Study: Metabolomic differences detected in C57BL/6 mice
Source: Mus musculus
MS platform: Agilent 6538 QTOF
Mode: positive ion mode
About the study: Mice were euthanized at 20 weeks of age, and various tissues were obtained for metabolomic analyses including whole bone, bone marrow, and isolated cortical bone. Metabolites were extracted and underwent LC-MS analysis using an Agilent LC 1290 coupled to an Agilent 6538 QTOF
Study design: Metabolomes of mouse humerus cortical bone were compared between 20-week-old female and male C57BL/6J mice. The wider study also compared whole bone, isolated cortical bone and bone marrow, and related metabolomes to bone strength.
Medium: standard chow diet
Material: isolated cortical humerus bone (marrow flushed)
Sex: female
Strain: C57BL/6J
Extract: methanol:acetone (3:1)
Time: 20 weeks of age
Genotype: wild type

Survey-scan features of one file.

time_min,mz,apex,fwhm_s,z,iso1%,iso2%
8.27,126.961,7.5e3,12,-,-,-
8.41,122.961,8.3e4,275,-,-,-
8.41,101.948,5.7e4,767,-,-,-
8.50,113.961,1.3e4,193,-,-,-
8.52,136.927,3.7e4,289,-,-,-
8.52,118.919,3.1e4,313,-,-,-
8.63,112.954,7.5e3,208,-,-,-
9.04,138.101,2.4e4,135,-,-,-
9.25,104.104,1.0e4,12,1,9,-
9.84,138.097,1.9e4,15,-,-,-
11.81,156.887,8.4e3,277,-,-,-
12.24,100.953,1.0e4,84,-,-,-
13.52,138.097,8.3e3,12,-,-,-
13.92,138.097,9.1e3,16,-,-,-
14.45,138.101,8.1e3,119,-,-,-
15.01,138.097,6.9e3,26,-,-,-
17.44,113.006,1.2e4,200,-,-,-
17.97,106.001,7.3e4,428,-,-,-
18.15,194.932,9.8e3,278,-,-,-
18.60,120.968,8.4e3,22,-,-,-
18.83,141.953,1.1e4,53,-,-,-
18.83,115.956,8.9e3,183,-,-,-
18.85,131.999,2.4e4,301,-,-,-
18.96,104.005,3.4e4,283,-,-,-
19.01,122.961,1.2e5,206,-,-,-
19.05,140.956,1.0e4,264,-,-,-
19.08,181.981,6.9e3,178,-,-,-
19.12,112.954,1.3e4,177,-,-,-
19.15,141.953,1.1e4,125,-,-,-
19.21,109.940,1.1e5,200,-,-,-
19.26,123.962,9.6e3,195,-,-,-
19.49,141.957,1.0e4,11,-,-,-
19.60,113.961,1.7e4,191,-,-,-
19.65,107.947,7.9e3,202,-,-,-
19.78,120.968,8.2e3,41,-,-,-
20.14,100.953,1.0e4,242,-,-,-
20.24,120.968,6.8e3,7,-,-,-
20.55,120.964,7.3e3,22,-,-,-
21.08,141.957,7.2e3,15,-,-,-
21.98,164.925,1.5e4,35,-,-,-
22.10,107.965,4.1e4,27,-,-,-
22.19,124.082,1.7e6,31,1,8,-
22.21,152.115,2.5e4,29,1,11,-
22.23,138.101,2.0e5,35,1,9,1
22.23,166.128,2.2e4,27,1,15,-
22.23,147.087,1.1e4,41,-,-,-
22.28,217.103,1.2e4,40,1,15,-
22.44,243.936,1.1e4,61,-,-,-
22.46,184.883,9.1e3,33,-,-,-
22.62,284.326,1.9e4,63,-,-,-
22.82,217.103,1.2e4,15,-,-,-
22.85,218.915,1.1e4,83,-,-,-
22.89,404.905,7.4e3,27,-,-,-
22.91,138.097,7.5e4,12,-,-,-
22.91,352.890,8.9e3,121,-,-,-
22.94,336.918,8.4e3,31,-,-,-
22.96,200.950,1.5e4,106,-,-,-
22.98,404.912,7.2e3,26,-,-,-
23.01,217.097,1.1e4,15,-,-,-
23.03,216.918,3.3e4,124,-,-,-
23.05,420.882,1.1e4,117,-,-,-
23.10,139.104,8.1e3,18,-,-,-
23.14,404.905,8.6e3,19,-,-,-
23.16,744.839,6.8e3,26,-,-,-
23.28,692.827,1.1e4,114,-,-,-
23.28,336.925,8.8e3,71,-,-,-
23.37,139.100,7.8e3,10,-,-,-
23.44,540.878,9.9e3,112,-,-,-
23.57,139.104,7.3e3,30,-,-,-
23.62,217.103,9.8e3,15,-,-,-
23.69,624.837,1.1e4,104,-,-,-
23.71,608.866,1.4e4,112,-,-,-
23.71,828.802,9.7e3,113,1,22,-
23.71,744.839,8.1e3,64,-,-,-
23.73,896.785,9.1e3,95,-,-,-
23.75,404.912,7.8e3,75,-,-,-
23.78,760.812,1.2e4,104,-,-,-
23.82,702.850,2.6e4,59,-,-,-
23.82,420.875,9.8e3,14,-,-,-
23.82,336.918,7.4e3,54,-,-,-
23.82,744.848,7.3e3,11,-,-,-
23.82,964.772,6.9e3,94,-,-,-
23.89,702.859,2.4e4,35,-,-,-
23.98,138.097,6.5e4,11,-,-,-
23.98,217.103,8.9e3,16,-,-,-
24.07,217.097,1.0e4,12,-,-,-
24.07,420.875,8.2e3,12,1,12,-
24.28,217.103,9.7e3,22,-,-,-
